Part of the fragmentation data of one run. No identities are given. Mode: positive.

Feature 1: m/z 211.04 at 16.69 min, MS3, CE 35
mzs = np.array([126.0156,138.1283,154.5459,167.0825,183.0669])
intensities = np.array([7,2,3,3,100])

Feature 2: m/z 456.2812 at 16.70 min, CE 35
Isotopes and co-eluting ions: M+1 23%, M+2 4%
mzs = np.array([147.0241,227.0695,244.1199])
intensities = np.array([2,3,100])

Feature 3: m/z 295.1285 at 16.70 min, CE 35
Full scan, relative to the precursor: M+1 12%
mzs = np.array([101.8779,119.9986,129.9922,147.9605,249.1601,260.1853,277.0696,278.1690,286.3019])
intensities = np.array([2,86,13,100,23,12,88,2,2])

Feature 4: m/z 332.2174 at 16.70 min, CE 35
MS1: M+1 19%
mzs = np.array([185.1225,213.1324,243.0485,314.2212,322.7103])
intensities = np.array([7,100,30,71,2])

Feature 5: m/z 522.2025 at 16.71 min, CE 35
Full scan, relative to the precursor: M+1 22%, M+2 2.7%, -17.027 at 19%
mzs = np.array([162.9051,279.1327,324.7574,336.0748,342.7854,343.3979,345.2781,366.9043,372.1018,373.2156,399.1265,402.0942,422.3007,433.2213,435.3593,458.2757,461.7416,485.5272,486.3375,487.0087,503.2454,504.3531,505.0599,512.7734,513.5915])
intensities = np.array([4,2,42,2,15,2,3,2,3,19,5,3,2,2,3,4,3,12,20,100,20,37,63,8,13])

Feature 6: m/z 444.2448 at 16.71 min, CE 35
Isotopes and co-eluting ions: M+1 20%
mzs = np.array([197.1360,203.1387,214.1874,223.9859,225.1331,242.0738,244.1913,246.1751,409.2706,426.2486,427.2097,435.2751])
intensities = np.array([3,65,10,7,3,35,3,4,4,100,68,5])

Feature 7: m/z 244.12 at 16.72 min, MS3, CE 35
mzs = np.array([100.8625,128.9619,130.0663,146.9855,198.0918,226.1226,227.1099])
intensities = np.array([3,2,12,100,3,9,89])

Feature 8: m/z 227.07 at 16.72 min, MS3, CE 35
mzs = np.array([69.9294,98.0718,116.1050,165.2703,199.2501])
intensities = np.array([100,31,81,31,26])

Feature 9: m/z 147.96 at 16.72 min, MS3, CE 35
mzs = np.array([101.9159,130.0040])
intensities = np.array([24,100])

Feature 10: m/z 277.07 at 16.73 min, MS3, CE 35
mzs = np.array([119.9133,130.9380,148.0436,215.9504,249.1494,259.1558,260.1600,267.8307])
intensities = np.array([100,3,11,2,69,23,81,2])

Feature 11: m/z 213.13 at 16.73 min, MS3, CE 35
mzs = np.array([185.0052])
intensities = np.array([100])

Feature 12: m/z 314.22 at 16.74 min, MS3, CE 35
mzs = np.array([130.0293,201.1231,215.2422,229.0975,243.0915,269.0557])
intensities = np.array([3,100,8,10,79,2])

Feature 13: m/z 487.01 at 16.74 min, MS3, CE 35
mzs = np.array([162.8526,216.9427,227.5448,249.0490,258.2622,277.9826,293.1652,305.9354,325.0312,356.6056,367.9441,399.4623,441.4806,443.5299,450.2678,451.3150,458.3051,468.6219,469.4982,477.5420])
intensities = np.array([53,16,25,51,100,57,38,24,91,51,34,17,41,46,34,52,90,46,19,16])

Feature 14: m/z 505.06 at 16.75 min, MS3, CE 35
mzs = np.array([201.1101,203.1079,233.8954,241.1313,243.3657,244.2261,255.2486,260.9883,276.6209,284.3591,323.9933,329.6361,345.3519,355.3317,374.9880,390.0722,398.9973,403.3709,417.2259,418.2860,429.5985,433.3582,435.5319,438.3973,440.4371,458.1125,467.9750,475.2090,484.4268,486.4490,487.5690,488.4167])
intensities = np.array([13,19,17,10,18,9,9,15,21,9,41,43,18,42,61,16,9,20,46,9,37,12,56,33,60,38,22,13,12,100,95,60])

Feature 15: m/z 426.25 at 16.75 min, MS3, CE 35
mzs = np.array([196.1465,203.0898,224.1087,313.1838,408.1935,409.3944])
intensities = np.array([43,5,100,5,2,7])

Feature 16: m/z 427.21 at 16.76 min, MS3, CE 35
mzs = np.array([185.3091,203.0833,224.3187,322.3730,408.6111,409.4103,417.6793])
intensities = np.array([2,100,7,8,6,19,5])

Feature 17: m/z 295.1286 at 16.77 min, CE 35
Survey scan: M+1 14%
mzs = np.array([102.0058,119.9717,130.0579,148.0238,249.2827,260.1005,277.1066,278.1928,285.8879])
intensities = np.array([2,82,11,100,12,13,99,5,4])

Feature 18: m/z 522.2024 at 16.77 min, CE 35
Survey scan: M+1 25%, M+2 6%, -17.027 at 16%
mzs = np.array([162.8136,187.0506,279.1644,324.1884,324.9591,332.2835,336.2213,342.9415,350.9098,373.1193,389.2943,399.2217,457.7343,485.2538,486.7982,487.5165,503.3069,503.9488,504.7641,512.7147,513.7458])
intensities = np.array([2,2,5,5,29,2,2,11,2,14,2,3,3,4,100,6,15,4,92,2,3])

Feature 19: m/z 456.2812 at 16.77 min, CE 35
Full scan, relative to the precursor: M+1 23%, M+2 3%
mzs = np.array([227.1087,244.1107,245.1882])
intensities = np.array([2,100,15])

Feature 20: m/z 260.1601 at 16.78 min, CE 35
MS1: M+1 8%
mzs = np.array([242.1666,243.1842])
intensities = np.array([100,85])

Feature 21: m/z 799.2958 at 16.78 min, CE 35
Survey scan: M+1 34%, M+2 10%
mzs = np.array([295.1742,324.1328,324.9619,326.0199,467.2314,473.8273,486.6507,505.7022,519.5570,528.0416,546.2578,577.3731,595.6232,603.6423,612.5565,633.4005,643.6758,666.4866,677.3876,684.3832,700.3381,709.5335,734.3115,744.3810,755.9069,780.4113,781.6443,782.3671])
intensities = np.array([100,6,5,3,3,4,9,4,2,3,2,5,3,2,3,6,4,4,7,10,6,3,4,4,4,6,5,8])

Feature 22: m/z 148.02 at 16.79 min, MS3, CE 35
mzs = np.array([101.9187,129.9793,131.0267])
intensities = np.array([12,100,2])

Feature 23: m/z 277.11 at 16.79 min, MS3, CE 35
mzs = np.array([83.8478,120.0634,147.9886,232.4597,249.1529,259.9944])
intensities = np.array([4,79,9,6,100,88])

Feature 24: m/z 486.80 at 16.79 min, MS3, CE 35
mzs = np.array([140.7375,258.4291,279.2488,288.6130,315.3719,316.1253,325.0110,337.3392,357.2993,372.4195,373.1655,438.0569,442.3239,443.4768,450.4467,452.3328,455.9950,457.1333,458.3603,469.4301])
intensities = np.array([28,59,36,18,10,16,36,29,51,43,22,28,22,65,36,14,100,16,23,25])

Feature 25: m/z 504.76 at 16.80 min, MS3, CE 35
mzs = np.array([209.3002,225.1263,271.4742,274.1301,279.1920,322.8526,355.3843,373.1299,396.3635,403.2687,406.4012,428.3840,439.5298,457.6769,476.5799,486.4544,487.4328])
intensities = np.array([19,18,17,21,40,37,7,7,22,39,11,16,14,24,27,100,25])

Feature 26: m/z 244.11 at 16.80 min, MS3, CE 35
mzs = np.array([129.9733,146.9573,226.3112,227.0974])
intensities = np.array([12,100,13,85])

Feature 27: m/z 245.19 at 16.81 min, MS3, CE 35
mzs = np.array([130.0557,130.9476,147.0073,148.0300,198.9678,227.2704,228.1757])
intensities = np.array([8,7,73,63,4,19,100])

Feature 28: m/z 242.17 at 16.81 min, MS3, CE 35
mzs = np.array([82.9136,129.0492,196.0618,224.1574])
intensities = np.array([3,6,100,5])

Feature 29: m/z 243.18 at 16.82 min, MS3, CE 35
mzs = np.array([131.9920,197.0330,225.0472])
intensities = np.array([2,100,58])

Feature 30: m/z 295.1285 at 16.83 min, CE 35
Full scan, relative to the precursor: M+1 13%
mzs = np.array([101.9273,120.0201,130.0337,147.9380,249.1125,260.0754,277.0885,278.1371])
intensities = np.array([2,96,13,100,17,9,97,5])

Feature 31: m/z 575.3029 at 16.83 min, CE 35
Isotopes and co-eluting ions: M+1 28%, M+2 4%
mzs = np.array([199.0898,217.0600,226.9374,234.0892,258.2198,285.1096,313.1700,314.1398,330.0206,331.1844,332.2233,342.2378,349.2137,350.2304,415.2281,416.2158,425.2194,426.1171,443.2296,444.2557,462.3065,539.3049,540.2761,557.3035,558.3071,559.2388])
intensities = np.array([2,9,4,7,2,2,6,3,3,24,7,10,44,8,5,3,9,4,99,31,3,2,7,100,61,11])

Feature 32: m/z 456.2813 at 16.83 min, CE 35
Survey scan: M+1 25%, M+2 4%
mzs = np.array([244.1099,245.1293])
intensities = np.array([100,15])

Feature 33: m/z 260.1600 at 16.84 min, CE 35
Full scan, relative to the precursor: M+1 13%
mzs = np.array([242.1731,243.2050,251.1980])
intensities = np.array([100,81,2])

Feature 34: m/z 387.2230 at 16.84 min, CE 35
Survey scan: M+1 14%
mzs = np.array([187.0677,203.0256,212.9530,217.1990,254.1627,270.2919,272.0604,274.1259,335.3675,341.2127,343.3043,349.8405,364.6978,369.2541,370.2144,377.7988,378.8825])
intensities = np.array([13,100,3,3,29,9,20,4,2,5,4,3,3,30,5,10,3])

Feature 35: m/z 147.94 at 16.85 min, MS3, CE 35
mzs = np.array([101.9336,129.9154,131.0042])
intensities = np.array([16,100,4])

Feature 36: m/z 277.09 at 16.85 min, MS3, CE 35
mzs = np.array([119.9161,131.0097,147.8815,165.4586,215.1766,231.2284,249.1136,260.1113])
intensities = np.array([100,2,6,2,2,4,55,78])

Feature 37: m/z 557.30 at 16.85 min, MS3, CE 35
mzs = np.array([227.1324,244.1795,285.2845,313.2146,314.1091,331.1156,444.3467,472.2188,522.4197,539.2379,540.4167])
intensities = np.array([5,5,9,9,3,100,9,2,2,13,16])

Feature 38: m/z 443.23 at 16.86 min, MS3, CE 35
mzs = np.array([129.9845,199.0273,214.8091,217.0106,227.0757,312.1966,330.1545,339.9997,342.1917,398.2544,399.2180,415.4042,425.2635])
intensities = np.array([4,10,4,100,16,2,28,2,25,3,3,6,31])

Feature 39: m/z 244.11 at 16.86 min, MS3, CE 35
mzs = np.array([129.9785,146.9068,198.1942,226.0914,227.0816])
intensities = np.array([11,100,3,10,90])

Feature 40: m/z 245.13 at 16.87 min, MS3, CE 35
mzs = np.array([129.8976,131.0993,146.9557,148.0117,199.1447,227.1375,228.1572])
intensities = np.array([5,7,50,57,3,7,100])

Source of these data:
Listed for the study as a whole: food metagenome, blank sample
Mass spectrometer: LTQ-FT (Thermo Fisher Scientific)
Sample: organism: food metagenome; food: Natto
Study: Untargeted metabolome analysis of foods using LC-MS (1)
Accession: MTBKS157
